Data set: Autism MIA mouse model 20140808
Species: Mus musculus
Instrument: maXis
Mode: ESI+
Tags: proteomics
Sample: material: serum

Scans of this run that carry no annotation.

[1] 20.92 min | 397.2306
82.883|33.7
133.950|24.9
203.914|32.1
204.104|33.7
223.100|21.8
291.905|29.5
300.898|29.5
318.881|22.8
333.842|32.1
338.205|21.8
348.875|31.6
349.097|28.5
360.902|23.3
374.895|32.6
377.880|24.9
384.359|21.8
394.214|26.4
397.226|100.0

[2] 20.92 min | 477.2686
160.950|17.7
181.089|19.8
190.035|24.5
212.953|18.8
223.103|19.8
229.070|22.4
248.927|18.8
317.144|25.5
412.863|18.2
419.259|62.5
419.328|22.9
420.245|19.8
420.314|19.8
421.971|15.1
453.082|21.9
473.046|15.6
475.284|48.4
477.272|100.0

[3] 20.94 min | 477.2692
174.942|19.1
210.160|22.4
289.055|26.8
299.173|22.4
312.842|32.3
328.707|22.4
362.226|25.1
374.191|21.3
393.209|21.9
405.283|21.3
412.844|26.2
419.262|43.7
420.882|31.2
441.760|22.4
457.023|22.4
458.239|27.9
458.980|22.9
477.270|100.0

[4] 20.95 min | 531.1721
169.080|23.8
347.176|28.6
363.127|35.7
382.335|30.2
392.204|49.2
401.999|40.5
449.264|38.9
454.955|38.1
468.826|26.2
480.005|31.0
492.841|27.8
498.205|32.5
501.816|31.7
506.822|28.6
520.059|43.7
523.707|27.0
529.303|31.7
531.172|100.0

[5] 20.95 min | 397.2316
125.058|42.4
177.111|34.7
190.916|35.6
266.196|49.1
291.040|28.8
291.892|39.0
292.844|30.5
330.873|34.7
338.169|39.8
341.865|39.0
353.215|45.8
359.027|30.5
359.989|42.4
360.385|47.5
368.905|37.3
377.907|43.2
394.224|40.7
397.230|100.0

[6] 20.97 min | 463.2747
322.871|19.9
331.807|34.0
350.890|31.9
367.177|28.4
391.176|22.7
401.090|37.6
401.999|34.7
434.177|28.4
442.157|19.2
446.864|21.3
448.236|24.1
448.842|30.5
460.754|24.1
461.261|41.1
461.290|26.2
461.306|37.6
461.351|39.0
463.273|100.0

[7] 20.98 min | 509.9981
292.177|27.9
306.115|25.2
346.909|28.6
370.890|40.1
375.172|28.6
386.976|34.0
388.809|25.9
408.274|25.2
414.951|27.2
416.333|30.6
439.130|34.0
455.939|31.3
503.947|23.8
504.612|28.6
507.301|100.0
507.779|34.0
507.815|25.9
508.305|39.5

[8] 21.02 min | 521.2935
134.085|12.9
179.103|12.6
247.927|13.1
271.192|18.4
329.103|11.5
343.178|14.0
380.800|16.8
385.986|16.5
398.180|13.7
415.287|12.0
426.891|12.9
447.322|13.4
463.290|16.2
465.295|16.8
498.488|12.3
507.509|27.9
518.667|12.9
521.293|100.0

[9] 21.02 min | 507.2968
185.046|24.7
191.130|22.4
281.151|22.9
334.863|26.5
366.883|28.8
376.189|32.3
401.169|21.8
408.362|28.2
426.000|25.9
445.814|22.9
451.504|23.5
468.154|25.3
474.807|21.2
475.778|24.7
478.441|21.2
504.817|27.6
505.300|47.7
507.301|100.0

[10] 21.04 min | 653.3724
113.091|23.3
164.073|27.0
170.079|19.6
436.264|23.3
444.501|21.7
449.845|29.6
473.336|24.3
475.215|21.7
487.495|27.5
499.519|29.6
510.781|24.3
564.478|22.2
595.356|20.1
596.370|23.8
597.643|29.1
636.738|26.5
649.374|21.2
653.363|100.0

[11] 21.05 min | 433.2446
202.095|44.9
224.137|47.5
226.077|34.7
259.100|49.1
261.049|45.8
265.181|33.9
271.117|33.1
285.002|33.9
319.890|55.9
355.134|46.6
364.830|47.5
366.872|60.2
375.228|50.8
393.859|43.2
396.852|33.1
398.835|38.1
411.213|43.2
433.238|100.0

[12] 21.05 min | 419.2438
235.147|44.6
238.922|38.0
247.086|30.4
248.767|60.9
286.098|44.6
301.706|30.4
326.353|54.3
330.920|35.9
331.133|31.5
360.365|38.0
375.203|50.0
390.351|39.1
398.220|34.8
399.856|46.7
416.248|47.8
416.718|53.3
417.263|37.0
419.246|100.0

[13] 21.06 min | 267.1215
134.939|72.2
140.054|56.5
148.981|35.2
154.989|55.6
159.038|37.0
165.940|47.2
188.039|45.4
197.117|35.2
197.947|48.1
201.050|38.0
221.064|40.7
228.989|43.5
233.909|41.7
244.020|41.7
251.103|45.4
257.224|44.4
265.123|38.0
267.119|100.0

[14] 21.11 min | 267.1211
148.983|21.0
159.118|14.7
182.083|19.2
189.096|26.3
193.772|28.6
205.122|16.5
216.991|18.3
218.111|28.1
218.961|19.6
223.034|18.3
228.992|24.5
235.949|18.8
237.032|22.3
237.927|19.6
243.120|19.2
248.933|15.2
251.128|21.9
267.121|100.0

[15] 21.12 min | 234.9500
141.037|33.5
142.054|29.1
170.949|29.1
173.043|27.2
173.155|37.4
174.986|28.5
177.134|29.1
181.048|31.0
186.105|36.1
187.938|28.5
194.976|24.7
198.919|26.0
200.019|28.5
200.949|34.2
202.895|26.6
216.943|82.3
232.960|24.7
234.951|100.0

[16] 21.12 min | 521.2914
222.103|29.1
246.923|35.1
350.313|31.1
371.698|32.4
400.214|31.1
401.225|29.7
406.131|28.4
418.331|33.1
453.488|29.1
453.996|38.5
463.291|53.4
464.288|32.4
490.115|31.8
490.800|31.8
498.490|41.9
499.981|29.7
514.806|28.4
521.285|100.0

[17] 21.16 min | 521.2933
222.978|15.7
252.106|22.8
286.085|14.6
294.186|22.4
327.176|19.0
343.175|19.4
347.124|14.9
445.949|18.7
447.252|17.5
455.235|15.7
456.802|19.8
461.924|14.9
485.273|15.3
498.520|21.3
500.849|16.8
507.489|27.6
519.275|16.4
521.293|100.0

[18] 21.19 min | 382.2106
172.129|35.5
176.212|31.9
202.987|39.8
211.150|37.0
273.848|30.4
278.936|42.7
284.882|29.7
290.901|39.1
311.183|26.1
321.037|29.0
331.221|27.5
342.376|41.3
348.864|27.5
350.879|34.1
364.276|36.2
365.860|48.6
379.193|30.4
382.208|100.0

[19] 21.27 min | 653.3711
239.183|11.4
290.886|8.0
296.262|12.3
312.862|13.8
323.835|12.6
332.139|8.2
419.193|10.9
423.127|11.4
468.769|11.6
489.437|16.2
542.741|8.0
557.760|7.2
581.369|8.2
588.862|7.0
614.077|8.7
642.339|11.8
642.409|7.7
653.374|100.0

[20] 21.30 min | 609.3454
247.085|61.8
352.231|60.0
388.858|54.5
393.337|100.0
412.878|76.3
455.309|43.6
457.918|69.1
458.829|65.4
535.331|63.6
536.339|78.2
539.336|56.4
551.377|67.2
552.346|52.7
566.812|36.4
574.751|69.1
585.248|63.6
605.743|72.7
606.164|67.2

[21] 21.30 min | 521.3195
177.113|100.0
351.109|39.8
395.774|57.0
405.217|45.2
411.873|45.2
449.798|34.4
459.038|59.2
463.285|37.6
464.280|41.9
474.819|39.8
477.227|39.8
480.125|47.3
480.495|49.5
480.988|58.1
499.967|43.0
504.204|66.7
507.487|40.9
519.259|45.2

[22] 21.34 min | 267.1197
137.986|20.3
139.032|26.3
145.102|20.3
152.956|22.9
153.025|22.0
173.046|20.3
181.051|19.5
184.938|20.3
192.063|21.2
211.071|20.8
220.054|27.5
225.978|25.0
231.025|19.5
233.926|19.1
237.933|19.5
249.945|22.0
258.914|20.3
267.123|100.0

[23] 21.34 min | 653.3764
142.052|21.9
143.118|37.0
252.097|26.0
312.912|15.1
368.859|24.7
412.177|28.8
479.878|21.9
502.876|22.6
520.748|36.3
537.276|13.7
556.827|21.9
580.674|30.1
586.429|35.6
591.341|20.5
595.405|24.0
596.351|21.9
646.515|15.8
653.367|100.0

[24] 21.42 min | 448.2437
92.939|15.7
137.072|19.5
203.097|20.0
234.940|17.6
256.144|17.6
303.930|19.0
328.879|18.1
330.833|17.6
342.872|16.2
361.884|22.4
394.870|31.4
397.141|21.9
405.326|25.7
411.321|25.2
416.454|25.2
426.213|15.7
446.251|21.4
448.239|100.0

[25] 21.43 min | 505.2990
187.954|32.3
279.168|30.7
283.139|30.7
321.778|29.9
338.841|47.2
350.882|41.7
373.871|36.2
402.150|44.1
440.819|35.4
444.836|35.4
450.672|30.7
451.098|31.5
457.813|47.2
459.866|47.2
462.830|29.9
470.290|33.1
502.889|30.7
505.297|100.0

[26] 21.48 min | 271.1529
123.040|38.5
135.054|35.8
156.036|39.5
185.994|51.4
191.053|34.9
207.966|53.2
214.931|39.5
216.950|44.9
220.931|44.9
237.008|34.9
240.128|48.6
244.931|35.8
246.071|49.5
254.911|49.5
255.172|35.8
268.921|37.6
269.150|56.9
271.152|100.0

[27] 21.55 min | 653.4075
159.138|8.6
162.900|7.0
189.939|8.2
237.075|9.8
374.140|9.4
414.808|7.2
452.328|6.7
458.928|8.9
474.751|6.5
500.800|6.4
515.095|6.9
576.780|6.9
581.316|6.5
611.784|6.5
633.330|7.9
650.408|9.8
651.363|9.6
653.406|100.0

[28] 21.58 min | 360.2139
144.982|18.5
179.097|15.2
195.084|18.9
204.931|16.1
249.096|18.9
253.902|18.5
265.851|13.6
275.845|18.1
285.848|18.1
290.887|27.6
292.989|16.1
300.866|18.5
312.880|14.8
330.879|16.5
332.897|13.2
357.699|28.4
358.259|15.2
360.211|100.0

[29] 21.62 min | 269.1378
100.997|14.8
155.158|14.8
157.111|15.4
172.022|11.7
188.001|14.8
206.929|12.0
216.944|18.5
229.072|14.2
244.940|12.7
251.141|11.7
253.083|16.4
263.084|15.1
264.961|20.1
265.060|13.6
267.121|14.8
267.144|13.0
267.167|12.7
269.139|100.0

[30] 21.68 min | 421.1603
199.028|7.7
239.020|9.6
250.829|11.8
255.127|7.9
266.014|9.8
268.951|9.2
283.106|10.5
291.111|8.5
303.116|8.5
326.914|7.7
365.963|7.7
372.719|7.4
375.060|9.6
375.230|11.2
376.074|9.0
400.863|13.8
419.238|12.0
421.157|100.0

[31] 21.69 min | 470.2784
99.885|30.7
145.020|26.8
202.120|26.8
246.072|26.1
249.132|29.4
299.266|30.1
308.035|35.9
329.901|29.4
333.987|34.0
335.155|46.4
350.983|35.3
388.891|27.4
399.423|26.1
429.101|27.4
431.898|26.8
446.751|28.8
467.262|25.5
470.277|100.0

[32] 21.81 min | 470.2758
147.048|21.7
227.064|25.2
228.144|21.7
233.148|24.8
324.341|21.2
371.215|27.0
380.095|26.5
393.982|24.3
396.928|24.8
410.842|25.2
423.472|21.7
431.022|21.7
433.175|21.2
440.244|24.3
446.226|22.6
467.243|23.0
467.767|22.6
470.272|100.0

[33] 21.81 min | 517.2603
269.136|100.0
270.139|25.0
271.112|4.7
289.122|4.4
498.480|4.3
499.256|5.6
514.304|5.5
515.281|5.0
517.259|7.6

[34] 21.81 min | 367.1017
120.046|42.2
142.000|42.2
219.029|45.3
232.084|42.2
237.037|54.7
253.107|54.7
253.988|44.5
263.018|72.7
267.118|49.2
269.127|57.8
270.146|43.8
271.112|83.6
272.110|58.6
281.023|100.0
285.117|55.5
294.097|46.1
309.067|58.6
349.092|80.5

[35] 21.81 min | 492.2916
115.081|30.2
125.058|23.0
172.800|23.9
227.052|24.9
229.147|55.0
235.999|22.0
243.098|22.5
247.156|89.5
269.127|34.0
291.122|23.4
294.097|23.9
355.074|22.0
390.815|23.4
408.176|35.4
463.537|24.4
471.007|23.9
490.697|24.4
492.287|100.0

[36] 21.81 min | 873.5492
47.001|60.3
133.070|100.0
219.093|72.4
246.103|77.6
270.142|62.1
291.114|55.2
438.214|53.4
455.336|63.8
487.189|70.7
518.758|58.6
549.779|63.8
663.276|77.6
680.948|70.7
700.697|86.2
708.726|63.8
741.510|55.2
803.417|84.5
871.998|69.0

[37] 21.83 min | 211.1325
106.963|82.8
125.062|92.2
125.989|64.1
128.048|90.6
142.987|67.2
143.037|64.1
152.954|65.6
153.017|81.2
154.028|79.7
157.011|65.6
163.968|85.9
173.972|78.1
175.023|100.0
182.037|65.6
189.042|73.4
192.055|84.4
198.075|68.8
199.033|71.9

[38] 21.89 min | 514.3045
133.086|16.7
175.060|19.8
257.164|17.5
269.135|29.8
270.149|20.6
275.162|18.2
291.117|22.2
297.168|22.2
341.864|19.4
383.163|20.6
429.833|16.7
437.190|22.2
442.859|16.3
466.040|20.2
467.788|17.1
489.759|17.9
490.243|19.4
514.303|100.0

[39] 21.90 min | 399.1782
143.071|15.8
206.889|16.5
217.041|13.8
255.058|13.5
265.911|15.8
299.173|13.8
299.902|16.8
305.017|18.5
310.914|14.1
331.210|19.2
335.909|17.2
358.873|15.8
360.940|16.8
378.291|15.5
388.205|16.5
388.480|17.2
397.217|17.5
399.177|100.0

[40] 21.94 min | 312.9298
135.121|41.2
140.969|27.9
154.990|36.0
167.018|33.8
187.100|34.6
216.930|28.7
230.065|33.8
232.033|32.3
246.066|30.9
248.991|29.4
249.901|42.7
260.918|42.7
276.899|31.6
286.906|33.1
290.898|36.8
294.914|100.0
295.922|31.6
311.153|33.8

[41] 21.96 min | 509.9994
135.114|48.8
189.044|43.8
217.050|47.5
232.135|53.8
254.137|48.8
264.153|77.5
329.988|52.5
355.097|68.8
430.048|62.5
436.846|82.5
452.037|48.8
469.843|52.5
475.298|53.8
498.760|48.8
504.282|55.0
507.301|100.0
507.316|52.5
507.789|58.7

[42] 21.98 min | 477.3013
178.022|15.7
182.975|17.4
203.077|24.2
228.057|15.3
236.057|18.2
248.084|16.0
268.987|16.7
296.907|21.4
304.111|19.9
310.900|16.4
385.015|27.1
410.499|17.4
416.853|16.0
427.146|18.2
432.100|17.1
456.258|16.7
475.268|22.4
477.303|100.0

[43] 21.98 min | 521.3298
209.129|32.0
215.071|18.4
260.157|17.7
263.078|16.3
269.135|21.1
271.121|18.7
273.131|22.4
303.117|15.6
349.963|18.7
373.003|16.0
384.414|17.7
396.868|19.4
419.081|17.7
463.293|16.0
489.478|20.1
500.266|16.0
501.117|16.7
521.328|100.0

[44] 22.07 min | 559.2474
144.069|55.5
177.113|47.5
191.014|49.5
224.125|45.5
233.070|77.7
236.014|47.5
249.813|55.5
291.118|100.0
291.154|55.5
292.119|48.5
303.115|43.4
309.131|56.6
315.209|46.5
328.072|49.5
434.222|55.5
470.109|53.5
557.219|43.4
559.246|56.6

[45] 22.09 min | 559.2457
163.002|41.1
220.116|47.3
221.037|51.8
233.077|81.2
235.025|38.4
268.011|37.5
268.091|37.5
273.072|40.2
291.119|85.7
309.130|36.6
310.059|42.0
313.088|37.5
434.240|39.3
525.204|39.3
532.248|45.5
556.278|41.1
557.278|41.1
559.254|100.0

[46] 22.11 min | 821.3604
189.109|22.0
291.116|48.2
352.079|31.2
441.129|24.3
481.110|28.9
500.164|33.9
511.164|28.9
517.174|100.0
518.178|32.1
539.158|27.5
553.232|29.8
554.233|29.3
573.207|26.6
575.205|24.8
576.220|44.9
702.620|23.9
710.638|27.1
819.306|38.5

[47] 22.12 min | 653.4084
291.110|10.1
307.118|12.0
395.044|13.9
432.046|12.5
456.117|13.6
458.158|12.3
465.903|9.9
528.122|14.7
555.219|13.1
557.113|11.5
560.987|9.9
585.091|10.4
593.146|11.7
648.007|12.5
651.182|10.7
651.235|9.9
651.399|18.1
653.409|100.0

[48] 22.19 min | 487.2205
209.047|46.5
213.026|27.3
227.051|73.8
245.072|69.9
246.071|26.2
263.078|47.5
303.111|69.9
310.087|31.7
322.142|28.4
328.861|46.5
364.166|29.5
368.882|26.8
386.956|27.3
401.042|27.9
406.677|34.4
429.006|26.2
485.255|27.9
487.220|100.0

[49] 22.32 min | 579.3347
101.058|22.4
128.111|17.8
184.071|15.8
184.103|21.2
268.224|15.8
366.906|19.5
375.195|19.9
382.863|19.1
405.070|21.6
460.297|26.1
498.995|17.0
500.061|23.2
507.161|17.0
507.197|15.8
507.304|37.4
555.284|25.7
561.265|18.7
579.335|100.0

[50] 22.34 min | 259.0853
76.884|51.2
95.081|37.8
158.930|44.1
165.991|40.9
167.041|56.7
179.034|37.8
181.064|38.6
191.940|40.9
196.941|59.9
207.044|38.6
216.104|48.8
218.930|54.3
229.080|44.1
234.949|94.5
236.951|39.4
241.071|84.2
257.117|41.7
259.088|100.0

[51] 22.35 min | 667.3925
283.179|55.9
340.971|52.9
422.825|73.5
461.308|66.2
466.176|52.9
493.329|72.1
551.359|54.4
567.225|58.8
583.950|85.3
588.890|61.8
594.026|89.7
594.748|73.5
595.366|63.3
609.371|100.0
611.434|64.7
637.957|66.2
646.139|60.3
658.659|66.2

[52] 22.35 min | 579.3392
133.083|34.5
228.129|30.9
239.164|29.5
359.011|30.2
407.843|29.5
428.910|30.9
456.660|29.5
459.009|30.2
463.304|38.1
465.966|29.5
467.371|37.4
478.253|37.4
479.206|29.5
489.859|35.3
507.310|38.8
508.310|33.8
534.784|36.7
579.335|100.0

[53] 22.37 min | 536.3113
133.090|70.5
150.002|59.0
177.113|66.7
263.910|66.7
324.108|60.3
366.057|64.1
384.812|60.3
398.696|71.8
419.255|73.1
450.841|57.7
459.444|57.7
463.292|75.6
477.307|92.3
496.816|64.1
501.788|73.1
505.289|100.0
511.541|66.7
536.310|96.2

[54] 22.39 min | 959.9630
169.093|16.1
261.108|21.7
287.132|18.9
519.315|15.6
544.839|20.0
554.259|17.8
645.838|23.3
727.778|18.3
742.057|26.7
753.148|25.6
757.378|15.0
758.352|17.8
811.276|17.8
828.614|12.8
900.519|13.9
958.061|12.8
959.964|100.0
959.971|70.6

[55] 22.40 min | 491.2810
172.084|24.5
180.079|29.2
206.895|32.3
269.134|21.4
336.937|22.4
339.974|25.0
344.174|22.9
372.339|26.0
382.884|26.6
389.845|25.0
401.297|25.0
401.991|31.2
403.192|25.5
430.845|24.0
435.828|22.9
442.726|27.1
453.091|28.6
491.284|100.0

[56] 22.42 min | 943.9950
232.162|24.0
306.108|18.3
328.213|22.9
369.363|12.6
479.220|20.6
497.287|6.9
541.233|8.0
586.183|10.3
641.242|20.6
665.660|28.0
698.178|22.3
782.292|23.4
793.964|22.9
815.711|19.4
817.296|18.3
844.007|16.6
933.964|27.4
943.992|100.0

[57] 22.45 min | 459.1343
166.080|31.9
265.094|30.6
284.348|38.2
286.252|43.1
288.869|43.8
296.010|31.2
324.036|33.3
350.860|31.9
354.995|31.9
371.092|32.6
378.870|40.3
391.868|30.6
407.912|34.0
421.169|29.9
429.759|32.6
456.231|32.6
457.139|100.0
459.139|63.9

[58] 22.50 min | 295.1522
100.987|24.5
140.918|27.1
163.083|31.6
167.998|31.0
180.952|31.6
208.055|31.6
209.080|26.4
214.920|24.5
229.080|29.7
234.946|23.2
240.134|43.9
240.899|33.5
251.078|29.0
265.068|32.3
278.911|30.3
279.068|25.8
293.123|25.2
295.152|100.0

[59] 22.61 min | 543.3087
186.999|58.7
205.145|46.4
443.219|49.5
447.870|39.2
457.019|42.3
465.920|39.2
485.413|50.5
488.787|45.4
495.103|64.9
498.479|100.0
498.982|40.2
499.520|46.4
507.496|39.2
508.293|46.4
510.795|48.5
529.030|44.3
532.640|54.6
540.840|51.6

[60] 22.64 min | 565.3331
64.998|31.0
191.136|29.5
231.121|41.9
337.218|28.7
349.848|27.9
372.681|27.9
402.174|29.5
406.869|36.4
428.228|26.4
458.805|25.6
473.025|25.6
481.260|41.1
495.311|37.2
543.799|21.7
549.606|28.7
550.912|37.2
563.354|40.3
565.336|100.0

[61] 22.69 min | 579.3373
275.119|31.2
318.210|23.6
334.947|38.2
343.196|22.3
384.164|29.9
385.225|23.6
417.835|41.4
419.063|22.3
441.328|28.0
442.147|33.8
455.047|32.5
458.830|33.8
460.757|31.2
486.960|26.1
521.302|43.3
542.320|22.9
549.307|26.8
579.334|100.0

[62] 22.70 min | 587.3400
172.024|37.6
239.109|46.1
283.162|30.5
302.193|35.4
332.161|45.4
424.351|29.1
484.116|27.7
501.271|29.1
505.778|45.4
507.102|39.0
519.255|31.9
520.312|38.3
529.368|33.3
542.829|26.2
567.263|28.4
570.065|30.5
584.820|30.5
587.340|100.0

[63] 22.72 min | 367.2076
109.098|72.1
139.006|62.3
162.140|82.0
215.062|80.3
222.023|90.1
229.085|77.0
261.872|100.0
266.131|59.0
276.140|80.3
282.911|80.3
291.049|68.9
328.886|59.0
330.974|73.8
335.686|95.1
342.155|93.4
358.853|68.9
365.210|67.2
367.211|86.9

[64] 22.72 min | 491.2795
147.104|74.6
239.131|77.6
282.176|100.0
307.142|83.6
315.181|70.1
325.853|86.5
341.236|82.1
343.152|67.1
348.870|83.6
381.375|91.0
400.111|77.6
410.205|83.6
411.847|71.6
429.842|71.6
453.264|71.6
465.872|68.6
468.993|73.1
488.301|73.1

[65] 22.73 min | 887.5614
239.137|50.0
257.074|100.0
372.197|41.7
551.388|65.0
649.258|48.3
652.992|43.3
653.261|66.7
740.686|61.7
767.523|58.3
770.810|75.0
780.596|43.3
791.713|66.7
796.751|96.7
808.242|88.3
814.847|58.3
816.676|70.0
843.948|56.7
887.558|83.3

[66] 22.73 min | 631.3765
133.085|71.9
342.706|54.7
362.914|68.8
363.187|70.3
364.875|54.7
418.917|60.9
428.853|89.1
429.055|90.6
489.913|68.8
501.312|84.4
505.859|100.0
560.931|56.2
562.825|65.6
567.207|68.8
581.239|71.9
584.302|56.2
622.865|56.2
623.397|57.8

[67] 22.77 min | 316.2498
144.100|23.2
157.026|21.1
163.048|24.2
180.958|31.1
198.936|20.0
209.117|24.2
240.911|20.5
247.840|29.0
247.924|31.1
251.920|23.7
253.980|27.9
272.064|29.0
295.931|24.7
296.910|36.8
297.129|29.0
299.152|21.1
301.146|24.7
316.249|100.0

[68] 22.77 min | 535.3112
133.086|19.9
136.077|19.9
199.146|19.1
203.105|17.0
224.109|19.1
263.097|16.2
337.083|17.8
342.401|18.3
374.868|20.3
402.844|28.2
428.865|19.9
446.868|18.3
459.815|24.5
469.937|19.9
477.302|32.8
489.042|18.7
527.307|17.4
535.306|100.0

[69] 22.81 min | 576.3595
129.029|68.3
192.954|56.1
288.167|69.5
376.205|56.1
380.999|63.4
389.220|64.6
395.167|58.5
399.356|62.2
420.959|68.3
497.814|78.0
505.309|58.5
521.343|95.1
543.323|100.0
543.836|61.0
551.332|70.8
551.816|82.9
558.861|57.3
574.323|56.1

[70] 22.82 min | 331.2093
116.006|21.1
189.963|18.6
219.052|17.3
228.947|22.8
245.062|17.3
246.877|16.9
248.934|17.7
263.084|17.3
269.104|17.3
273.891|29.1
290.898|21.9
291.107|17.7
297.236|22.8
303.020|17.7
314.208|20.3
314.828|20.7
322.117|19.8
331.207|100.0

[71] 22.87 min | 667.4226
133.081|12.2
319.197|10.5
335.013|11.0
359.200|9.4
365.730|13.0
380.230|12.8
470.299|11.2
478.833|9.4
506.315|10.2
560.568|12.2
583.552|8.9
591.094|8.7
594.779|8.9
622.241|9.2
636.758|9.4
663.363|10.2
665.783|9.2
667.428|100.0

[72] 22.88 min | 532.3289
64.964|73.7
196.085|70.0
202.115|60.0
209.134|75.0
210.142|60.0
224.152|76.3
231.142|68.8
328.076|63.8
329.879|95.0
363.206|61.2
363.923|60.0
386.393|70.0
439.535|98.7
486.293|66.3
499.804|100.0
504.313|61.2
507.291|63.8
529.817|80.0

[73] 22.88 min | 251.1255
96.934|29.8
129.090|26.6
166.974|27.1
184.084|29.2
185.905|33.0
198.053|27.7
198.924|73.4
201.050|26.6
203.914|23.4
208.939|28.2
212.254|25.5
216.939|40.4
216.973|23.4
217.939|31.9
234.952|100.0
235.955|24.5
244.088|27.1
251.124|30.9

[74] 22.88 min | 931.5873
299.062|33.3
357.209|30.2
425.208|29.4
426.250|26.2
458.878|31.0
510.948|42.1
658.338|26.2
689.901|24.6
712.654|19.0
725.568|15.1
739.502|29.4
778.215|30.2
784.746|34.9
839.109|31.0
851.220|29.4
879.483|24.6
885.502|14.3
931.582|100.0
